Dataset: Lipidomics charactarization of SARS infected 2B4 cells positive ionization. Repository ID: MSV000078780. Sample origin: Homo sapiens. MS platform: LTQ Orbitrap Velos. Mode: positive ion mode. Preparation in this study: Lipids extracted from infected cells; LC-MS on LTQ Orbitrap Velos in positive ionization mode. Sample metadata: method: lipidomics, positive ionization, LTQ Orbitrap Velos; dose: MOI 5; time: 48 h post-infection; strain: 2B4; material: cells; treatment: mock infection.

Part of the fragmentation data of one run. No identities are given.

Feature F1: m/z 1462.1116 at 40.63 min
#mz	intensity
690.5681	0.29
704.6863	0.08
716.5844	1.00
717.3795	0.05
730.6100	0.17
746.6094	0.99
760.6174	0.14
772.6331	0.41
786.6687	0.05
899.6653	0.05
929.7389	0.10
955.7908	0.04
1403.1178	0.07

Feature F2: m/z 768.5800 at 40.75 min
#mz	intensity
184.0327	1.00
185.0380	0.21
186.0340	0.06
527.3710	0.06
585.5341	0.11
626.5850	0.05
627.5707	0.44
709.5306	0.56

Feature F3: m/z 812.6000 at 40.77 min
#mz	intensity
184.0079	1.00
184.9912	0.21
185.9855	0.06
627.5817	0.14
753.5220	0.12

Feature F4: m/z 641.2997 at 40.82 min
#mz	intensity
267.2301	0.42
339.9627	0.14
529.3680	0.09
570.5900	0.06
584.4386	0.05
585.4432	1.00
623.6377	0.15
624.3068	0.56

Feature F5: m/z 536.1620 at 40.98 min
#mz	intensity
149.0441	0.45
167.0546	0.16
221.0832	0.10
223.0624	0.08
239.0936	0.06
264.2672	0.05
281.0497	0.62
299.0602	1.00
341.0158	0.07
344.9744	0.29
359.0266	0.15
415.0342	0.30

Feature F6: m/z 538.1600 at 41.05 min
#mz	intensity
149.0441	0.78
150.0429	0.10
151.0408	0.18
167.0546	0.26
168.0541	0.04
169.0510	0.06
221.0832	0.14
222.0836	0.05
223.0635	0.12
225.0565	0.05
239.0933	0.07
264.2673	0.08
265.2708	0.09
281.0498	0.61
282.0501	0.32
283.0469	0.55
299.0602	0.99
300.0610	0.53
301.0574	1.00
341.0164	0.04
342.0159	0.05
343.0138	0.09
344.9743	0.16
345.9748	0.15
346.9720	0.31
359.0265	0.11
360.0268	0.07
361.0239	0.19
415.0336	0.09
416.0352	0.20
417.0325	0.59

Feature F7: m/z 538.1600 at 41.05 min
#mz	intensity
281.0503	0.11
282.0519	0.08
283.0397	0.12
504.1660	0.11
505.1502	0.39
520.1549	0.38
521.1602	1.00

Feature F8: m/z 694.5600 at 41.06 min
#mz	intensity
184.0726	1.00
185.0763	0.27
186.0770	0.12

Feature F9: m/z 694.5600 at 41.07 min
#mz	intensity
184.0245	1.00
185.0315	0.34
186.0182	0.16
637.4614	0.04
638.4606	0.29

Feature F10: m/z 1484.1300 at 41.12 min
#mz	intensity
692.6088	0.66
706.5953	0.08
716.6134	0.20
717.6078	0.35
718.6216	1.00
731.7062	0.05
732.6165	0.11
766.6334	0.78
767.6390	0.39
768.6329	0.24
780.7056	0.11
781.7678	0.05
792.6437	0.80
793.6669	0.07
794.7054	0.05
806.6980	0.11
875.6414	0.05
901.7468	0.05
949.7025	0.07
975.7551	0.06
1425.0969	0.15

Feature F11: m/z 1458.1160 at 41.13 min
#mz	intensity
692.6106	1.00
706.5703	0.11
766.6263	0.80
767.7396	0.07
780.6220	0.13
875.7435	0.04
949.7516	0.10
1399.1973	0.06

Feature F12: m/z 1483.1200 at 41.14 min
#mz	intensity
690.6437	0.06
691.6275	0.06
716.6177	0.87
717.5984	0.79
730.7596	0.11
731.6558	0.10
766.6310	0.91
767.6357	1.00
780.6643	0.11
781.6294	0.10
792.6461	0.13
793.6703	0.11
899.7007	0.05
900.7438	0.05
949.7778	0.05
950.6809	0.07
1424.0979	0.09

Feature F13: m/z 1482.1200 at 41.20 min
#mz	intensity
690.6792	0.05
716.6085	0.81
730.6396	0.10
766.6254	1.00
780.7275	0.14
792.6810	0.12
899.7666	0.05
949.6782	0.06
1423.1549	0.04

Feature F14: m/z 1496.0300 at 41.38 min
#mz	intensity
690.6793	0.10
703.6241	0.23
704.5824	0.47
705.5811	0.06
706.7134	0.16
716.6057	0.22
718.6703	0.09
730.6708	0.80
732.7691	0.15
744.7484	0.24
747.7788	0.12
748.7808	0.15
749.6350	0.09
763.6300	0.07
764.7678	0.17
766.7092	1.00
767.8005	0.07
778.8191	0.17
780.7515	0.53
790.6866	0.21
792.6499	0.81
793.7067	0.19
794.7357	0.13
804.7322	0.17
806.6527	0.17
899.7380	0.09
949.8306	0.18
973.4529	0.06
975.7419	0.26
976.8278	0.53
987.6648	0.04
1437.2251	0.11

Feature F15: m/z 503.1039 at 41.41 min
#mz	intensity
91.0570	0.06
149.0441	0.99
167.0546	0.33
221.0831	0.21
239.0936	0.10
281.0498	0.60
299.0602	1.00
326.9641	0.07
341.0158	0.12
344.9745	0.62
359.0268	0.26
415.0340	0.35

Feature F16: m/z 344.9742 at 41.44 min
#mz	intensity
120.9552	0.05
191.1512	0.05
215.0965	0.04
233.1152	0.28
243.1937	0.04
261.1044	0.07
288.3282	0.36
289.1625	0.16
298.3039	0.04
299.3056	0.06
309.2082	0.05
313.2221	1.00
317.2989	0.06
323.7408	0.04
327.2813	0.57
328.1844	0.11
328.9923	0.10

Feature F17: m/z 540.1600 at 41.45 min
#mz	intensity
149.0441	0.48
150.0428	0.13
151.0407	0.31
167.0544	0.12
169.0512	0.08
221.0816	0.05
223.0792	0.11
225.0579	0.05
266.2839	0.05
281.0502	0.13
282.0495	0.15
283.0468	0.58
284.0476	0.15
284.2923	0.07
285.0435	0.19
299.0598	0.29
300.0606	0.27
301.0573	1.00
302.0580	0.32
303.0549	0.42
343.0127	0.05
345.0114	0.06
346.9724	0.20
347.9715	0.10
348.9712	0.18
361.0237	0.12
363.0213	0.10
417.0315	0.15
418.0322	0.13
419.0302	0.53
522.5213	0.20

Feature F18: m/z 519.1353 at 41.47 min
#mz	intensity
149.0439	0.24
167.0544	0.11
239.0936	0.05
264.2672	1.00
265.2702	0.17
281.0497	0.34
299.0602	0.60
344.9745	0.18
359.0263	0.05
415.0338	0.06

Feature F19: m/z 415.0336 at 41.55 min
#mz	intensity
91.0571	0.05
119.0849	1.00
326.9637	0.05
344.9745	0.49
415.0338	0.20

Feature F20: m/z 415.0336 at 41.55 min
#mz	intensity
119.0494	1.00
127.0040	0.07
133.0288	0.06
277.1004	0.07
295.1015	0.26
326.9640	0.33

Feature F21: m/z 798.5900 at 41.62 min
#mz	intensity
184.0127	1.00
184.9551	0.11
754.5467	0.11
755.5546	0.06

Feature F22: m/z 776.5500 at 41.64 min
#mz	intensity
385.2897	0.19
386.2863	0.32
387.2903	0.22
390.2771	0.71
391.2815	1.00
392.2774	0.52
591.5699	0.06
635.5876	0.09
758.5954	0.29

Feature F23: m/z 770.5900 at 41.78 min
#mz	intensity
184.0077	0.99
185.0068	0.24
186.0209	0.08
386.2326	0.06
505.2355	0.04
629.5511	0.22
647.5472	0.11
727.4908	1.00

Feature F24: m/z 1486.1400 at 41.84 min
#mz	intensity
692.5975	0.09
693.6902	0.07
716.6216	0.04
717.6152	0.08
718.6317	0.83
719.6344	0.24
720.6204	0.18
732.6478	0.14
742.6417	0.10
743.6837	0.08
744.6388	0.17
766.6341	0.14
767.6527	0.18
768.6565	1.00
769.6409	0.14
770.6448	0.07
781.6852	0.05
782.6765	0.14
792.6138	0.04
793.6770	0.08
794.7108	0.16
901.6102	0.07
951.7194	0.08
1427.1783	0.09

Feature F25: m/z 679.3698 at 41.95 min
#mz	intensity
184.0170	0.19
305.2894	0.16
321.9940	0.28
323.2963	0.81
567.3641	0.16
622.4026	0.05
623.4140	1.00
624.1121	0.04
661.7173	0.17
662.3856	0.68

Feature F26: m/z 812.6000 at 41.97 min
#mz	intensity
183.9786	1.00
184.9795	0.21
185.9918	0.05
627.5512	0.17
753.5052	0.05

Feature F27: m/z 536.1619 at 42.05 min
#mz	intensity
91.0571	0.05
149.0442	0.55
167.0547	0.17
221.0831	0.11
223.0626	0.08
225.0420	0.09
239.0936	0.05
281.0497	0.63
299.0603	1.00
326.9641	0.05
341.0160	0.06
344.9745	0.38
359.0267	0.12
367.1434	0.04
403.2379	0.09
415.0346	0.08
423.2059	0.29
424.2097	0.09
479.2685	0.70
480.2717	0.22

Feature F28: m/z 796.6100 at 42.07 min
#mz	intensity
184.0297	1.00
184.9961	0.20
186.0361	0.05
655.6147	0.07
753.5344	0.13

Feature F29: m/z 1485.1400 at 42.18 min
#mz	intensity
692.7007	0.09
693.7117	0.07
716.5833	0.51
717.6106	0.46
718.6378	0.73
719.6129	0.75
730.6030	0.10
731.6992	0.09
732.7552	0.05
733.6565	0.09
742.5986	0.61
743.6050	0.70
756.7137	0.08
757.7209	0.12
766.6029	0.55
767.6285	0.52
768.6295	0.85
769.6302	1.00
780.6511	0.08
781.6658	0.10
782.6851	0.12
783.6313	0.09
792.6320	0.06
793.6639	0.11
794.7041	0.12
795.7400	0.09
899.7532	0.06
900.6261	0.06
902.6896	0.05
925.7057	0.04
926.8407	0.04
949.6552	0.07
950.6282	0.05
951.8533	0.04
952.7460	0.06
1426.1354	0.18

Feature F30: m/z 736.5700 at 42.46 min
#mz	intensity
184.0726	1.00
185.0762	0.27
186.0769	0.11

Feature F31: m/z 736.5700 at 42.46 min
#mz	intensity
184.0255	1.00
185.0203	0.28
186.0181	0.12
359.2455	0.19
378.2714	0.61
718.5474	0.11

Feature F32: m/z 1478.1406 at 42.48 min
#mz	intensity
718.6619	1.00
732.6204	0.13
734.6751	0.15
743.7130	0.05
744.6456	0.18
758.7242	0.04
760.6813	0.75
761.6373	0.05
774.6991	0.14
943.8217	0.08
1419.2555	0.07

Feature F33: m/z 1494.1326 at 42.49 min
#mz	intensity
733.6045	0.04
734.6163	0.93
748.6403	0.14
760.6237	1.00
761.5972	0.06
774.6438	0.14
917.6915	0.05
943.7628	0.06
1435.2295	0.07

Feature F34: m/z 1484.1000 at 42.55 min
#mz	intensity
690.6368	0.15
692.7224	0.07
706.8395	0.05
716.5619	0.44
718.5889	0.52
719.2289	0.04
730.6847	0.05
732.7599	0.05
742.6742	0.40
756.7638	0.05
766.6201	0.45
767.6190	0.09
768.6549	1.00
782.7932	0.07
792.6396	0.10
794.6483	0.15
808.6235	0.06
951.8058	0.04
1425.1298	0.14

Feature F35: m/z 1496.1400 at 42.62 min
#mz	intensity
734.6055	0.48
735.6195	0.89
736.6118	0.47
748.6067	0.06
749.6490	0.14
750.6289	0.10
760.6512	0.56
761.6173	1.00
762.6317	0.55
774.6538	0.06
775.7070	0.14
776.6658	0.08
918.6832	0.07
944.7048	0.06
1437.2393	0.11

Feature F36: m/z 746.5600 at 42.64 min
#mz	intensity
184.0309	1.00
185.0441	0.11
605.5299	0.10
703.5090	0.52

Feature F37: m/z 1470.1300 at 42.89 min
#mz	intensity
734.5939	0.63
735.6118	1.00
736.6038	0.57
748.6968	0.08
749.6156	0.15
750.5673	0.08
918.7996	0.06
919.7267	0.06
1411.1888	0.08

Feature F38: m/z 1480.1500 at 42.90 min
#mz	intensity
718.7042	0.50
719.6376	1.00
720.6067	0.64
732.6396	0.05
733.9301	0.09
734.6545	0.56
735.6873	0.28
736.6678	0.14
744.6902	0.29
745.6571	0.47
746.7365	0.45
760.5860	0.72
761.6447	0.69
762.6370	0.36
774.6904	0.12
775.6379	0.09
776.6691	0.16
918.7229	0.04
929.7725	0.06
943.8529	0.10
944.7118	0.15
945.8533	0.09
1421.2803	0.22

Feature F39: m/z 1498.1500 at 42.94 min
#mz	intensity
124.9993	0.06
184.0723	1.00
185.0760	0.21
186.0770	0.10

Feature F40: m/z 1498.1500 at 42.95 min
#mz	intensity
734.6293	0.23
735.6359	0.69
736.6392	1.00
737.6252	0.68
738.6400	0.24
749.6654	0.09
750.6681	0.15
751.6774	0.11
760.6364	0.20
761.6554	0.59
762.6633	0.89
763.6729	0.76
764.7346	0.27
775.7500	0.08
776.6556	0.14
777.7195	0.10
919.7482	0.05
920.7292	0.05
946.8737	0.07
1439.1763	0.16
